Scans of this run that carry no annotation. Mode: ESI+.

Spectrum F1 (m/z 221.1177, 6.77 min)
137.060 801
151.076 206
163.076 343
165.055 309
174.068 271
175.076 238
178.063 173
179.071 249
203.107 484
221.118 999

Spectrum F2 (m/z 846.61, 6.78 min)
226.180 178
492.341 276
493.341 239
517.373 162
557.441 287
558.447 144
601.431 833
602.435 497
718.510 999
719.513 773

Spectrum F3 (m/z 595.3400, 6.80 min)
480.217 215
495.241 286
496.248 205
511.273 623
512.276 146
513.254 69
529.284 999
530.286 222
531.299 443
532.302 89

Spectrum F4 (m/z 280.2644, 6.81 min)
57.071 274
67.055 473
69.071 724
81.071 892
83.086 668
95.086 999
97.102 498
109.102 697
123.117 363
263.237 281

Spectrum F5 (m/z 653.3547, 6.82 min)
63.971 50
137.058 101
197.079 248
251.127 999
252.130 69
311.148 461
365.195 870
366.198 101
425.217 167
479.264 182

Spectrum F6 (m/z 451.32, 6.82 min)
95.086 999
107.086 727
109.102 667
119.086 976
121.102 896
133.102 757
175.149 911
187.149 703
201.165 691
217.159 898

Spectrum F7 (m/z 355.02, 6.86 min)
64.025 47
69.033 45
81.069 35
95.085 44
99.043 36
266.997 34
308.901 53
339.991 999
340.994 125

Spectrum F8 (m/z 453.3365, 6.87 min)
81.070 517
95.086 999
107.086 657
109.101 618
119.086 623
121.101 588
133.101 471
135.117 663
175.148 846
189.164 882

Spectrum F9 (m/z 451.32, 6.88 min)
95.086 351
107.086 284
119.086 383
121.102 271
133.102 325
175.149 417
187.149 374
189.164 381
201.164 382
451.320 999

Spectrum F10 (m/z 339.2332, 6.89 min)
81.071 999
95.086 208
105.070 347
131.086 231
145.102 376
175.148 353
197.133 365
279.211 249
293.227 256
339.233 211

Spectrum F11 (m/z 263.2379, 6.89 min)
67.055 677
69.071 208
81.071 999
93.070 227
95.086 954
109.102 603
121.102 218
123.117 241
133.101 195
263.237 231

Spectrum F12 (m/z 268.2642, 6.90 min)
57.071 553
69.071 886
71.086 383
81.071 426
83.086 999
95.086 452
97.102 880
111.117 329
121.102 333
135.117 348

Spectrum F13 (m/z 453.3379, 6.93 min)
95.086 288
119.086 286
133.101 267
135.081 488
175.148 290
189.164 918
203.180 689
205.159 282
261.186 312
453.335 999

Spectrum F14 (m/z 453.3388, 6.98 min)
95.086 931
107.086 609
109.102 608
119.086 616
121.102 631
175.149 564
189.165 999
201.165 791
203.181 712
453.339 825

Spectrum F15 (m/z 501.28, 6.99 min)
167.037 274
174.991 388
181.053 426
185.012 427
189.006 999
195.069 401
199.027 463
203.022 617
213.043 390
353.201 400

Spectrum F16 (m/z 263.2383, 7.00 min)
67.055 623
69.071 221
81.071 999
83.086 190
93.071 201
95.086 952
109.102 582
121.102 213
123.118 274
133.102 211

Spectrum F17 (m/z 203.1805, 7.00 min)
95.086 413
105.071 232
107.086 203
109.102 303
119.086 438
121.102 137
133.102 654
147.118 593
161.133 294
203.180 999

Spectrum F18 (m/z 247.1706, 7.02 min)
95.086 177
107.086 247
119.086 386
131.086 154
133.102 575
145.102 311
159.118 387
173.133 155
177.092 445
201.165 999

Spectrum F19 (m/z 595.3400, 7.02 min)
261.080 188
262.087 291
280.098 233
294.078 401
449.237 675
450.242 246
451.253 267
465.270 320
467.285 999
468.287 223

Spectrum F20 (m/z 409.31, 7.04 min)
57.071 220
69.071 999
81.071 298
83.087 340
95.086 363
107.086 203
109.102 277
121.102 195
149.133 130
187.149 132

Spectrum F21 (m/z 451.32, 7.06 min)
69.034 648
95.086 832
119.086 884
133.102 659
145.102 858
159.117 897
175.149 968
187.149 872
189.165 999
201.165 874

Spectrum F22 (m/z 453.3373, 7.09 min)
81.071 904
95.086 959
107.086 873
121.102 845
133.102 778
175.148 999
187.149 761
189.164 713
201.164 976
295.242 754

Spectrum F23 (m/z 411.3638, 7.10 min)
81.071 401
95.086 999
107.086 626
109.102 475
121.102 553
135.117 353
149.133 430
161.133 310
163.149 823
189.164 416

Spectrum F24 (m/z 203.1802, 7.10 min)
95.086 461
105.070 332
107.086 218
109.102 323
119.086 389
121.102 164
133.102 562
147.117 609
161.133 247
203.180 999

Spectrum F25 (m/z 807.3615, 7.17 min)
135.042 999
247.095 910
248.099 77
359.148 171

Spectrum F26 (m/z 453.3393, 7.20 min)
95.086 437
107.086 371
109.101 329
119.086 462
121.101 369
135.117 496
149.132 323
175.148 703
189.164 999
203.143 546

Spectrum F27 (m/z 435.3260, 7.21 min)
95.086 475
105.070 409
107.086 425
119.086 547
175.148 999
189.164 689
201.164 779
213.163 604
389.320 424
435.327 566

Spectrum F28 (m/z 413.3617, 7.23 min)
55.055 389
57.071 737
69.070 968
71.086 500
81.070 624
83.086 999
95.086 647
97.101 677
109.101 427
121.101 401

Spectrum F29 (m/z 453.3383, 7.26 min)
95.087 680
107.087 636
119.086 559
121.102 525
133.102 823
135.118 495
159.118 484
175.149 553
189.165 999
201.165 646

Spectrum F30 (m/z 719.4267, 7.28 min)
94.027 21
163.048 14
301.179 9
344.221 9
370.200 75
371.206 11
441.238 191
442.239 27
663.368 8
719.426 999

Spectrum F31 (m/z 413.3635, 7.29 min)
55.055 464
57.034 340
57.071 926
69.071 999
71.086 670
81.071 433
83.086 863
85.102 357
95.086 444
97.102 654

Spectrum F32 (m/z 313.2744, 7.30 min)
57.034 298
57.071 999
67.055 180
69.071 235
71.086 742
81.071 390
83.086 382
85.102 465
95.086 589
109.102 297

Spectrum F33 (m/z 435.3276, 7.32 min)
95.086 581
107.086 599
119.086 708
121.102 552
133.102 515
145.102 596
161.133 567
175.149 999
201.165 938
435.328 705

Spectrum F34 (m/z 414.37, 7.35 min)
55.055 505
57.035 340
57.071 846
69.071 999
71.087 602
81.071 440
83.087 939
85.102 325
95.087 514
97.103 602

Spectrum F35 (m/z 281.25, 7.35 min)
57.071 599
69.071 999
71.087 426
81.071 510
83.087 997
95.087 530
97.102 949
111.118 380
121.103 351
135.118 399

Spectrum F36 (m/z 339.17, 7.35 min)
159.012 222
169.032 166
171.012 211
172.991 285
173.027 165
176.986 558
187.006 359
189.006 162
191.001 999
205.017 228

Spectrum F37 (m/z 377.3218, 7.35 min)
57.071 184
69.071 999
81.071 200
83.086 226
95.086 109
107.086 94
149.133 92
157.102 554
159.117 430
377.321 297

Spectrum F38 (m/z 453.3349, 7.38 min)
95.086 959
107.086 818
109.101 790
119.086 682
121.101 808
135.117 891
147.117 672
149.133 627
175.148 936
189.164 999

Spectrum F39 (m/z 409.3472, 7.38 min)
81.070 485
95.086 999
107.086 654
109.102 689
121.101 561
135.081 457
149.133 461
163.148 452
175.148 492
203.180 791

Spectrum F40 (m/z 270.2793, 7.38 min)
57.071 87
69.071 22
71.086 48
74.061 31
83.086 20
88.076 147
102.092 96
116.107 32
158.154 20
270.279 999

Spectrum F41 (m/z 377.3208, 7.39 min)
57.071 151
69.071 999
70.074 86
81.070 200
83.086 228
95.086 75
109.102 64
157.101 151
159.117 87
252.187 93

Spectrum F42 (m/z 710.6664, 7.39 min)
57.071 107
60.045 999
67.055 124
69.071 133
81.070 199
83.086 119
95.086 182
262.253 590
280.264 368
298.274 158

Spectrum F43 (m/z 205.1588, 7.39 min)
107.086 228
113.964 92
119.086 106
121.101 167
149.096 127
163.112 999
163.148 98
164.115 87
187.148 89
205.159 225

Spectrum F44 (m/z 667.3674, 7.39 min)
137.057 128
197.079 343
251.126 999
265.141 630
311.147 576
365.194 564
379.209 720
380.212 94
425.215 168
493.278 165

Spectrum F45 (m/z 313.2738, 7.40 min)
57.034 291
57.071 999
67.055 131
69.071 167
71.086 733
81.070 222
83.086 197
85.102 427
95.086 358
109.101 188

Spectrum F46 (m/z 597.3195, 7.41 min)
401.137 72
403.151 77
457.163 999
458.167 185
539.240 46
567.272 90
597.319 169

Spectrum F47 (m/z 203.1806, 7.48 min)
95.086 325
105.071 224
107.086 144
109.102 229
119.086 430
121.102 155
133.102 572
147.118 656
161.133 388
203.181 999

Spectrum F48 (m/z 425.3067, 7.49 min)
69.071 999
81.070 369
83.086 442
95.086 558
107.086 322
109.102 428
121.102 326
133.102 246
135.117 336
149.133 244

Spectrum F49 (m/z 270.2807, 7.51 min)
57.071 111
71.087 75
74.061 41
88.077 172
95.087 35
102.092 115
109.102 36
116.108 31
158.155 42
270.281 999

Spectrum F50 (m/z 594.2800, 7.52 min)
447.218 52
460.227 137
461.234 170
462.239 66
505.222 81
506.225 47
533.258 999
534.261 646
535.264 89
594.283 581

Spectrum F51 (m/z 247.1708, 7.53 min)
67.055 344
81.071 427
93.071 412
95.087 505
107.086 494
121.102 999
133.102 397
135.118 634
159.118 308
201.165 773

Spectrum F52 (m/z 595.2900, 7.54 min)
448.220 41
460.224 59
461.230 140
462.237 154
506.224 75
533.259 88
534.260 999
535.263 412
536.266 44
595.284 403

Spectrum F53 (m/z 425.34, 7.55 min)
69.071 698
81.071 570
95.086 999
107.086 567
109.102 889
121.102 603
123.118 559
135.117 865
149.133 515
269.228 499

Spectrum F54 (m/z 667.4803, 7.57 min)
461.399 79
505.426 234
506.429 49
623.453 999
624.457 253
667.480 729

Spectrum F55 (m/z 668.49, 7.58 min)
60.045 66
95.087 30
461.399 105
462.401 46
505.425 241
506.429 187
623.453 999
624.456 943
625.461 150
668.482 681

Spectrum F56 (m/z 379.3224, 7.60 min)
67.055 673
69.071 763
81.071 931
83.086 693
93.071 732
95.086 999
97.102 547
109.102 520
121.102 842
135.117 548

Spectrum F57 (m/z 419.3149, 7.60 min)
69.071 135
81.071 120
83.086 148
95.086 101
107.086 53
109.102 89
121.102 49
133.102 51
197.097 120
419.315 999

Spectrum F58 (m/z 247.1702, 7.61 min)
95.086 133
107.086 180
119.086 217
133.102 365
145.102 222
159.117 244
173.133 108
177.092 292
201.165 999
202.168 142

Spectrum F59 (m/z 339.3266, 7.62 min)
57.071 999
69.071 807
71.087 799
81.071 582
83.087 753
85.103 507
95.087 505
97.103 597
121.102 366
135.118 411

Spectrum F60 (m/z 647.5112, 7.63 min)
67.056 418
69.071 417
73.030 278
81.071 517
83.087 480
95.087 999
97.103 512
109.103 645
121.103 348
123.118 244

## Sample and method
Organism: Euphorbiaceae
Instrument: Q-Exactive Plus
Preparation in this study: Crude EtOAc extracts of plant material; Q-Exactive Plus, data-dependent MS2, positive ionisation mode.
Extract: ethyl acetate
Method: Q-Exactive Plus, ddMS2, positive mode
Setting: New Caledonia
Material: plant crude extract
Dataset: New Caledonian Euphorbiaceae part1
Repository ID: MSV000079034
